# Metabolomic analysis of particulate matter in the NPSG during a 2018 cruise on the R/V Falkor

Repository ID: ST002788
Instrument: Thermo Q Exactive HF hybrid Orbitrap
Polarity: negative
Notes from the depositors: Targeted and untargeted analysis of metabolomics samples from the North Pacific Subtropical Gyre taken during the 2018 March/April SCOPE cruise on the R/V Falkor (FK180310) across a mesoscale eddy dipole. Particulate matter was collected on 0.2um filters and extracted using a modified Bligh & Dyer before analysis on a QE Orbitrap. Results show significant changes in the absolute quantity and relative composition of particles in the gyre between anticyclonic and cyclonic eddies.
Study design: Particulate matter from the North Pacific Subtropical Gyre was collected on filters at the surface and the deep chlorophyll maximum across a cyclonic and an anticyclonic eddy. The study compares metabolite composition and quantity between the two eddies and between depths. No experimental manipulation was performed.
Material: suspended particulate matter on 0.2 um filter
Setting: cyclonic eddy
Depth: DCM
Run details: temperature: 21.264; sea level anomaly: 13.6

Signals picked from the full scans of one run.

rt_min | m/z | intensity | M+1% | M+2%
13.90 | 136.051 | 7.1e5 | - | -
13.90 | 65.013 | 7.0e5 | - | -
14.01 | 90.970 | 1.4e6 | - | -
14.14 | 90.970 | 1.5e6 | - | -
14.15 | 94.979 | 2.0e6 | - | -
14.18 | 60.983 | 9.8e5 | - | -
14.28 | 60.983 | 8.4e5 | - | -
14.31 | 106.040 | 8.8e6 | 6 | -
14.31 | 83.024 | 3.0e6 | - | -
14.31 | 109.040 | 2.4e6 | 5 | -
14.31 | 91.029 | 1.7e6 | - | -
14.31 | 145.051 | 1.2e6 | - | -
14.31 | 65.013 | 1.2e6 | - | -
14.31 | 92.024 | 1.1e6 | - | -
14.31 | 136.051 | 8.8e5 | - | -
14.31 | 66.009 | 7.9e5 | - | -
14.31 | 134.035 | 7.8e5 | - | -
14.31 | 148.051 | 7.7e5 | - | -
14.31 | 82.040 | 7.6e5 | - | -
14.37 | 118.941 | 3.0e6 | - | -
14.37 | 216.909 | 2.1e6 | - | -
14.37 | 97.958 | 8.6e5 | - | -
14.37 | 98.963 | 7.5e5 | - | -
14.37 | 216.897 | 6.8e5 | - | -
14.42 | 109.040 | 2.8e6 | - | -
14.42 | 60.983 | 8.2e5 | - | -
14.43 | 96.959 | 1.3e8 | - | -
14.43 | 248.973 | 2.6e7 | - | -
14.43 | 98.955 | 5.2e6 | - | -
14.43 | 118.941 | 4.2e6 | - | -
14.43 | 216.909 | 2.3e6 | - | -
14.43 | 94.979 | 1.9e6 | - | -
14.43 | 194.927 | 1.2e6 | - | -
14.43 | 98.963 | 9.9e5 | - | -
14.43 | 216.897 | 7.8e5 | - | -
14.48 | 60.983 | 9.5e5 | - | -
14.61 | 106.040 | 1.1e7 | 5 | -
14.61 | 107.035 | 3.8e6 | - | -
14.61 | 83.024 | 3.7e6 | - | -
14.61 | 109.040 | 3.4e6 | - | -
14.61 | 132.056 | 1.8e6 | - | -
14.61 | 91.029 | 1.8e6 | - | -
14.61 | 145.051 | 1.7e6 | - | -
14.61 | 68.013 | 1.3e6 | - | -
14.61 | 92.024 | 1.3e6 | - | -
14.61 | 148.051 | 1.3e6 | - | -
14.61 | 82.029 | 1.2e6 | - | -
14.61 | 136.051 | 1.2e6 | - | -
14.61 | 122.035 | 1.2e6 | - | -
14.61 | 65.013 | 1.1e6 | - | -
14.61 | 131.035 | 1.0e6 | - | -
14.61 | 66.009 | 9.5e5 | - | -
14.61 | 163.062 | 9.0e5 | - | -
14.61 | 105.045 | 8.7e5 | - | -
14.61 | 134.035 | 8.6e5 | - | -
14.61 | 120.056 | 8.2e5 | - | -
14.61 | 65.997 | 8.1e5 | - | -
14.61 | 81.045 | 8.0e5 | - | -
14.61 | 107.024 | 7.9e5 | - | -
14.61 | 157.051 | 7.0e5 | - | -
14.61 | 124.051 | 6.9e5 | - | -
14.61 | 123.055 | 6.8e5 | - | -
14.66 | 60.983 | 8.6e5 | - | -
14.77 | 94.979 | 2.0e6 | - | -
14.77 | 60.983 | 8.9e5 | - | -
14.78 | 90.970 | 1.9e6 | - | -
15.02 | 106.040 | 7.5e6 | 5 | -
15.02 | 109.040 | 1.7e6 | 5 | -
15.02 | 145.051 | 9.2e5 | - | -
15.02 | 68.013 | 7.1e5 | - | -
15.02 | 120.056 | 6.9e5 | - | -
15.05 | 61.001 | 6.8e5 | - | -
15.11 | 90.970 | 1.9e6 | - | -
15.13 | 107.035 | 2.5e6 | - | -
15.17 | 83.024 | 1.8e6 | - | -
15.17 | 136.051 | 7.9e5 | - | -
15.17 | 92.024 | 7.5e5 | - | -
15.17 | 68.013 | 7.0e5 | - | -
15.23 | 90.970 | 1.9e6 | - | -
15.23 | 94.979 | 1.7e6 | - | -
15.28 | 94.979 | 1.8e6 | - | -
15.38 | 60.983 | 9.7e5 | - | -
15.50 | 106.040 | 1.1e7 | 5 | -
15.50 | 83.024 | 4.0e6 | - | -
15.50 | 109.040 | 3.5e6 | - | -
15.50 | 107.035 | 3.4e6 | - | -
15.50 | 91.029 | 1.9e6 | - | -
15.50 | 132.056 | 1.7e6 | - | -
15.50 | 145.051 | 1.6e6 | - | -
15.50 | 68.013 | 1.4e6 | - | -
15.50 | 92.024 | 1.2e6 | - | -
15.50 | 148.051 | 1.2e6 | - | -
15.50 | 65.013 | 1.2e6 | - | -
15.50 | 136.051 | 1.2e6 | - | -
15.50 | 61.000 | 1.0e6 | - | -
15.50 | 82.029 | 1.0e6 | - | -
15.50 | 134.035 | 9.7e5 | - | -
15.50 | 122.035 | 8.9e5 | - | -
15.50 | 131.035 | 8.4e5 | - | -
15.50 | 105.045 | 7.5e5 | - | -
